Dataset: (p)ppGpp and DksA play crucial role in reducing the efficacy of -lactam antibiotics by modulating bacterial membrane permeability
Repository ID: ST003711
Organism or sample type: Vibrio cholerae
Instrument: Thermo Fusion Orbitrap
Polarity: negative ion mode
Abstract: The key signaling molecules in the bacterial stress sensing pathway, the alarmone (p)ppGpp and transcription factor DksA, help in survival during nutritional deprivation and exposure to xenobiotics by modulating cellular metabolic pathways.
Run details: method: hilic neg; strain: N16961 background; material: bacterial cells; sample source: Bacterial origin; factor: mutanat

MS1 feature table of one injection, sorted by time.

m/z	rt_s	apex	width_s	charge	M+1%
400.7578	1252	1.2e4	112	-	-
108.0214	1252	6.6e3	14	-	-
332.8121	1252	4.4e3	32	-	-
348.7680	1254	1.1e4	101	-	-
476.6876	1254	6.6e3	44	-	-
446.7451	1254	6.3e3	85	-	-
474.6904	1254	5.8e3	90	-	-
243.0063	1254	4.7e3	32	-	-
246.8143	1256	4.4e4	105	-	-
302.7807	1256	1.6e4	96	-	-
418.7240	1256	1.4e4	90	-	-
404.7470	1256	9.7e3	101	-	-
478.6797	1256	8.7e3	101	-	-
420.7787	1256	7.6e3	119	-	-
520.6957	1256	5.8e3	106	-	-
420.7213	1257	1.6e4	117	-	-
212.8741	1257	1.6e4	94	-	-
518.6983	1257	7.9e3	87	-	-
480.6772	1257	6.8e3	78	-	-
362.7368	1257	5.2e3	66	-	-
438.7501	1257	4.8e3	21	-	-
690.5254	1257	4.5e3	18	-	-
134.9255	1259	4.1e4	101	-	-
542.6597	1259	6.8e3	66	-	-
134.9444	1259	6.0e3	32	-	-
85.0293	1259	5.0e3	64	-	-
306.7701	1261	1.5e4	99	-	-
402.7559	1261	1.2e4	87	-	-
558.6336	1261	7.7e3	74	-	-
214.8713	1261	7.0e3	80	-	-
102.0640	1261	4.9e3	30	-	-
564.7068	1261	4.6e3	11	-	-
436.7526	1263	7.0e3	135	-	-
532.5625	1263	5.2e3	16	-	-
534.6462	1263	5.1e3	83	-	-
418.7814	1263	5.0e3	87	-	-
114.9801	1264	3.9e4	35	-	-
304.7781	1264	1.5e4	92	-	-
136.9225	1264	1.3e4	131	-	-
250.8091	1264	9.4e3	78	-	-
92.9327	1264	7.3e3	101	-	-
74.9617	1264	6.5e3	113	-	-
248.8114	1266	3.1e4	110	-	-
422.7187	1266	1.1e4	110	-	-
496.6333	1266	5.8e3	112	-	-
136.9967	1266	5.0e3	12	-	-
127.0763	1266	4.8e3	28	-	-
134.8945	1268	4.7e4	32	-	-
378.7110	1268	8.0e3	83	-	-
308.7675	1268	6.5e3	98	-	-
306.7754	1268	4.9e3	85	-	-
324.7415	1270	1.6e4	85	-	-
460.6565	1270	6.9e3	64	-	-
550.6192	1272	7.6e3	55	-	-
572.5817	1272	7.1e3	69	-	-
398.7314	1272	6.1e3	103	-	-
592.5482	1272	5.0e3	43	-	-
560.6311	1272	4.5e3	19	-	-
304.7729	1273	1.3e4	103	-	-
576.6574	1273	6.5e3	89	-	-
434.7552	1273	6.5e3	94	-	-
544.5995	1273	6.4e3	23	-	-
378.7053	1275	6.1e3	76	-	-
117.9546	1277	8.0e3	149	-	-
516.7011	1277	6.4e3	126	-	-
406.7447	1277	5.7e3	64	-	-
498.6306	1277	4.6e3	20	-	-
536.5861	1277	4.6e3	21	-	-
320.8043	1279	7.4e3	158	-	-
402.7496	1279	6.6e3	90	-	-
592.6314	1279	5.1e3	62	-	-
472.6641	1279	5.0e3	25	-	-
394.7369	1280	8.2e3	16	-	-
322.7441	1282	3.1e4	106	-	-
320.7469	1282	2.7e4	119	-	-
552.6133	1282	7.7e3	78	-	-
668.4779	1282	6.0e3	44	-	-
136.9910	1282	5.3e3	32	-	-
646.4962	1284	5.9e3	23	-	-
326.7390	1284	5.1e3	21	-	-
498.6487	1284	5.0e3	34	-	-
125.0355	1284	4.7e3	25	-	-
450.6460	1284	4.6e3	50	-	-
532.5626	1286	6.1e3	37	-	-
459.0425	1286	5.2e3	32	-	-
311.2958	1286	4.7e3	18	-	-
394.6795	1288	1.3e4	101	-	-
496.6513	1288	9.2e3	110	-	-
452.6437	1288	6.6e3	64	-	-
152.0352	1289	3.2e4	124	-	-
396.6767	1289	2.2e4	98	-	-
376.7134	1289	8.8e3	99	-	-
100.9645	1289	6.8e3	110	-	-
340.7729	1289	6.4e3	126	-	-
666.4807	1289	5.8e3	66	-	-
628.5247	1291	5.7e3	14	-	-
436.6694	1291	5.5e3	59	-	-
219.1755	1291	4.4e3	37	-	-
492.6566	1293	8.4e3	74	-	-
382.7001	1293	8.4e3	98	-	-
